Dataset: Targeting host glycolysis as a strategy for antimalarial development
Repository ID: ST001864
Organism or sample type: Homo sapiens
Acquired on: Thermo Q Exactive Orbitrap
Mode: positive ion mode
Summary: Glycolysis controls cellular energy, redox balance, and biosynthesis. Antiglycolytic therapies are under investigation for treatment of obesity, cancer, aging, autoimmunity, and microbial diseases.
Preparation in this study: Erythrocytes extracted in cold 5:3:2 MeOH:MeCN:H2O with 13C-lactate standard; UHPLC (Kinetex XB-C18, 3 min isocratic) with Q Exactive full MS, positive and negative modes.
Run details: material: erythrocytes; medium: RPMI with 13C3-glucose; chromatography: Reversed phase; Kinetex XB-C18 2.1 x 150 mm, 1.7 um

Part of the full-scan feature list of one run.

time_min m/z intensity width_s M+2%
1.33 126.494 1.6e6 12 -
1.33 79.038 6.8e5 14 -
1.33 390.010 6.1e5 6 -
1.33 79.045 5.0e5 11 -
1.34 159.031 1.5e7 11 -
1.34 132.102 9.9e6 7 -
1.34 81.026 9.7e6 19 -
1.34 82.021 4.7e6 22 -
1.34 206.063 9.4e5 10 -
1.34 269.968 7.1e5 12 -
1.34 78.939 4.5e5 14 -
1.34 78.997 4.1e5 10 -
1.34 191.066 3.3e5 4 -
1.35 79.030 2.6e6 4 -
1.35 166.501 8.5e5 9 -
1.35 393.020 6.4e5 7 -
1.35 155.991 5.4e5 10 -
1.35 183.995 5.1e5 6 -
1.35 274.103 5.0e5 4 -
1.37 144.489 1.2e6 11 -
1.37 137.503 1.1e6 3 -
1.37 97.995 7.8e5 9 -
1.37 255.963 6.5e5 11 -
1.37 152.952 6.0e5 11 -
1.37 189.531 5.8e5 3 -
1.37 259.958 5.7e5 18 -
1.37 241.991 3.9e5 6 -
1.37 138.998 3.6e5 9 -
1.38 146.986 2.3e6 4 -
1.38 277.906 6.9e5 10 -
1.38 167.499 5.6e5 7 -
1.38 127.513 4.1e5 18 -
1.39 79.022 3.5e9 2 5
1.39 150.951 5.5e6 13 -
1.39 254.964 1.3e6 16 -
1.39 105.981 9.8e5 12 -
1.39 168.962 9.7e5 12 -
1.39 147.005 5.8e5 3 -
1.39 176.975 5.4e5 4 -
1.39 76.040 4.8e5 6 -
1.39 257.959 4.5e5 6 -
1.39 217.014 4.4e5 7 -
1.39 210.955 4.2e5 3 -
1.40 145.986 3.6e6 12 -
1.40 143.990 2.2e6 12 -
1.40 287.978 1.6e6 10 -
1.40 228.965 1.5e6 12 -
1.40 145.487 9.9e5 12 -
1.40 137.503 9.3e5 4 -
1.40 167.954 7.9e5 12 -
1.40 185.993 6.3e5 8 -
1.40 297.963 3.8e5 8 -
1.40 230.966 3.3e5 5 -
1.41 79.022 3.5e9 4 5
1.41 80.021 3.1e7 6 -
1.41 144.988 2.9e7 12 -
1.41 256.960 1.8e7 16 10
1.41 137.002 1.4e7 11 -
1.41 240.987 5.4e6 13 -
1.41 176.009 2.6e6 12 -
1.41 146.986 2.2e6 4 -
1.41 145.490 1.8e6 12 -
1.41 167.487 1.6e6 7 -
1.41 209.964 1.3e6 8 -
1.41 65.994 1.1e6 21 -
1.41 213.963 1.1e6 11 -
1.41 137.476 1.0e6 11 -
1.41 146.487 9.0e5 4 -
1.41 246.931 8.1e5 11 -
1.41 319.001 7.3e5 10 -
1.41 180.984 7.3e5 22 -
1.41 118.508 7.1e5 11 -
1.41 219.010 5.5e5 10 -
1.41 328.998 5.5e5 6 -
1.41 215.958 5.3e5 6 -
1.41 418.059 5.0e5 4 -
1.41 264.968 4.9e5 10 -
1.41 287.934 4.3e5 6 -
1.41 134.920 3.8e5 11 -
1.41 221.006 3.2e5 4 -
1.42 145.988 3.8e6 9 -
1.42 138.000 1.9e6 9 -
1.42 162.974 1.6e6 23 -
1.42 184.995 1.1e6 12 -
1.42 317.115 9.6e5 6 -
1.42 259.939 8.0e5 9 -
1.42 160.497 6.8e5 6 -
1.42 177.007 6.5e5 9 -
1.42 279.902 5.3e5 3 -
1.42 148.992 4.7e5 4 -
1.42 204.000 4.2e5 5 -
1.42 248.928 4.1e5 2 -
1.42 130.159 3.9e5 8 -
1.42 301.141 3.7e5 4 -
1.42 148.956 3.6e5 8 -
1.42 147.984 3.6e5 6 -
1.42 117.103 3.2e5 8 -
1.44 113.108 2.7e6 31 -
1.44 153.489 1.2e6 7 -
1.44 259.983 4.7e5 3 -
1.44 212.955 4.1e5 4 -
1.44 114.986 3.9e5 11 -
1.44 180.946 3.3e5 6 -
1.45 81.018 1.5e8 8 -
1.45 260.956 1.1e6 14 -
1.45 185.964 6.6e5 10 -
1.45 242.983 5.3e5 10 -
1.45 140.010 4.5e5 5 -
1.45 275.958 4.3e5 11 -
1.45 146.509 3.2e5 3 -
1.46 178.946 5.0e6 25 -
1.46 107.000 1.3e6 18 -
1.46 245.968 1.1e6 9 -
1.46 154.993 1.1e6 13 -
1.46 116.006 1.0e6 16 -
1.46 134.956 1.0e6 25 -
1.46 172.977 4.0e5 3 -
1.46 203.452 3.5e5 4 -
1.46 263.954 3.4e5 9 -
1.46 373.887 3.2e5 8 -
1.46 153.959 3.1e5 9 -
1.47 273.962 2.5e6 11 -
1.50 152.074 4.2e5 11 -
1.50 78.014 3.0e5 9 -
1.51 273.950 3.6e5 9 -
1.52 79.022 2.5e9 3 -
1.52 301.957 1.8e6 15 -
1.52 81.015 8.5e5 12 -
1.52 274.103 3.6e5 3 -
1.52 308.931 3.3e5 4 -
1.52 176.951 3.2e5 3 -
1.53 137.046 1.2e6 2 -
1.53 223.944 1.1e6 14 -
1.54 79.022 2.3e9 3 -
1.54 123.056 5.9e7 3 -
1.54 100.076 5.2e6 23 -
1.54 150.058 3.5e6 3 -
1.54 133.032 7.5e5 3 -
1.54 124.053 3.9e5 3 -
1.54 204.123 3.0e5 3 -
1.55 195.949 1.8e6 16 -
1.57 79.014 1.7e6 5 -
1.57 108.001 8.9e5 6 -
1.58 338.101 1.3e6 6 -
1.58 349.054 3.6e5 9 -
1.58 221.973 3.4e5 11 -
1.59 113.964 3.3e6 5 -
1.59 79.030 1.4e6 9 -
1.59 88.507 1.1e6 11 -
1.59 79.041 6.7e5 6 -
1.59 157.083 3.0e5 3 -
1.60 114.092 2.1e6 30 -
1.60 117.006 6.8e5 6 -
1.60 191.978 4.0e5 11 -
1.60 122.060 3.1e5 5 -
1.61 118.508 8.1e5 8 -
1.61 332.562 5.4e5 6 -
1.61 664.116 3.3e5 12 -
1.62 79.022 1.8e9 3 -
1.62 219.973 1.4e6 12 -
1.62 196.957 1.4e6 23 -
1.62 97.512 1.2e6 25 -
1.62 70.013 6.5e5 14 -
1.62 100.015 5.6e5 6 -
1.62 204.000 4.2e5 7 -
1.62 128.514 3.6e5 8 -
1.63 81.026 4.1e6 3 -
1.63 109.020 7.8e5 37 -
1.63 93.038 5.1e5 12 -
1.65 165.055 4.3e5 8 -
1.65 354.096 4.3e5 5 -
1.65 173.523 3.1e5 4 -
1.67 182.081 1.8e6 8 -
1.67 136.076 8.0e5 11 -
1.68 79.022 1.5e9 5 -
1.68 308.091 1.0e8 6 4
1.68 330.073 1.1e6 8 -
1.68 362.010 8.6e5 7 20
1.68 346.047 8.0e5 6 -
1.68 439.016 4.4e5 6 -
1.68 669.093 4.2e5 4 -
1.69 149.023 3.1e6 31 -
1.69 290.135 2.8e6 5 -
1.69 179.048 1.6e6 6 -
1.69 615.175 1.6e6 5 10
1.69 233.059 7.7e5 6 -
1.69 87.101 5.8e5 15 -
1.69 91.022 4.9e5 16 -
1.69 76.023 2.9e5 6 -
1.69 162.022 2.9e5 6 -
1.70 346.038 4.0e5 8 -
1.70 157.170 3.9e5 4 -
1.72 233.982 3.9e5 5 -
1.73 185.985 3.4e5 8 -
1.73 174.992 2.9e5 7 -
1.75 79.022 1.4e9 4 -
1.75 81.018 6.6e7 6 -
1.75 100.076 6.9e6 12 -
1.75 320.091 4.7e6 4 4
1.75 114.092 2.3e6 4 -
1.75 139.988 5.7e5 56 -
1.75 191.049 4.5e5 4 -
1.75 169.977 3.2e5 56 -
1.76 132.102 2.7e7 15 -
1.76 348.070 1.3e6 13 -
1.76 108.001 5.8e5 6 -
1.76 188.071 4.3e5 23 -
1.77 86.097 1.0e7 16 -
1.77 98.513 1.4e6 18 -
1.78 79.022 1.0e9 5 -
1.78 81.018 4.0e7 5 -
1.81 241.155 6.4e5 29 -
1.81 229.155 4.2e5 15 -
1.82 79.030 7.2e5 4 -
1.83 114.092 2.4e6 4 -
1.84 81.018 3.9e7 3 -
1.84 84.082 6.4e5 40 -
1.85 74.061 1.3e7 4 -
1.85 251.070 3.9e5 9 -
1.85 120.528 3.4e5 9 -
1.88 79.022 8.2e8 4 -
1.92 74.061 1.3e7 4 -
1.92 80.021 6.8e6 3 -
1.92 79.029 7.0e5 4 -
1.93 274.092 8.7e5 18 -
1.95 79.022 7.4e8 6 -
1.96 81.018 3.4e7 7 -
1.96 89.507 8.2e5 43 -
1.96 108.001 4.8e5 12 -
2.01 74.061 1.2e7 6 -
2.01 113.108 2.3e6 12 -
2.04 79.022 6.0e8 6 -
2.06 99.513 1.0e6 51 -
2.06 116.972 4.8e5 60 -
2.06 100.511 4.4e5 51 -
2.06 229.975 3.6e5 7 -
2.06 146.961 3.4e5 62 -
2.06 172.977 3.4e5 51 -
2.07 113.964 5.2e6 42 10
2.07 131.974 1.2e6 58 -
2.07 140.951 4.9e5 62 -
2.08 81.018 2.9e7 6 -
2.08 141.959 4.5e6 39 -
2.08 79.020 4.3e6 10 -
2.08 159.969 2.4e6 49 -
2.08 184.986 7.9e5 49 -
2.08 200.972 3.4e5 56 -
2.09 130.050 2.2e6 12 -
2.09 125.987 1.2e6 55 -
2.09 81.521 5.4e5 49 -
2.12 81.018 2.2e7 3 -
2.12 79.020 3.8e6 9 -
2.13 79.019 1.5e6 6 -
2.14 130.967 8.7e5 61 -
2.15 148.977 7.5e5 61 -
2.16 81.018 1.9e7 5 -
2.16 79.024 2.9e6 12 -
2.17 182.985 2.2e6 45 -
2.17 98.513 1.9e6 43 -
2.17 90.527 1.6e6 53 -
2.17 110.021 9.0e5 38 -
2.17 102.034 6.8e5 30 -
2.17 186.981 3.4e5 52 -
2.17 111.969 3.3e5 52 -
2.17 90.948 3.3e5 56 -
2.17 139.963 3.2e5 47 -
2.19 154.990 1.2e6 53 -
2.19 143.997 5.4e5 55 -
2.19 111.021 5.3e5 44 -
2.19 97.992 3.3e5 55 -
2.21 81.018 1.7e7 5 -
2.21 74.061 1.4e7 11 -
2.21 171.993 3.3e5 58 -
2.22 177.164 4.1e5 10 -
2.22 235.206 3.5e5 14 -
2.23 74.061 1.4e7 2 -
2.23 70.014 9.1e5 45 -
2.23 88.024 4.0e5 29 -
2.23 139.982 3.6e5 52 -
2.24 128.951 1.2e6 61 -
2.25 81.018 1.6e7 5 -
2.27 74.061 1.3e7 3 -
2.33 158.961 2.1e6 51 -
2.33 186.956 6.2e5 54 -
2.33 176.972 3.7e5 49 -
2.35 118.943 5.5e5 23 -
2.35 136.953 3.4e5 23 -
2.37 81.018 1.4e7 3 -
2.39 79.022 3.1e8 12 -
2.39 74.061 1.4e7 3 -
2.41 81.018 1.4e7 7 -
2.41 167.013 4.2e5 49 -
2.42 74.061 1.4e7 7 -
2.42 307.585 1.0e6 14 -
2.42 84.960 5.6e5 42 -
2.42 161.970 4.3e5 48 -
2.42 135.945 3.8e5 19 -
2.42 143.959 3.8e5 46 -
2.42 308.081 3.3e5 14 -
2.42 102.971 3.2e5 44 -
2.48 307.083 4.2e6 14 -
2.50 79.022 2.3e8 3 -
2.50 193.930 4.9e5 27 -
2.51 81.018 9.7e6 5 -
2.54 79.022 2.2e8 5 -
2.56 74.061 1.4e7 6 -
2.56 100.076 9.2e6 50 -
2.56 613.159 6.4e5 14 -
2.56 172.952 2.9e5 11 -
2.61 79.022 1.9e8 3 -
2.63 100.076 1.1e7 3 -
2.64 229.907 3.2e5 9 -
2.65 79.022 2.0e8 3 -
2.65 81.018 9.6e6 5 -
2.67 79.022 2.1e8 11 -
2.72 100.076 9.9e6 3 -
2.75 100.076 1.2e7 3 -
2.78 81.018 8.8e6 7 -
2.84 81.018 7.2e6 9 -
2.84 79.020 1.1e6 11 -
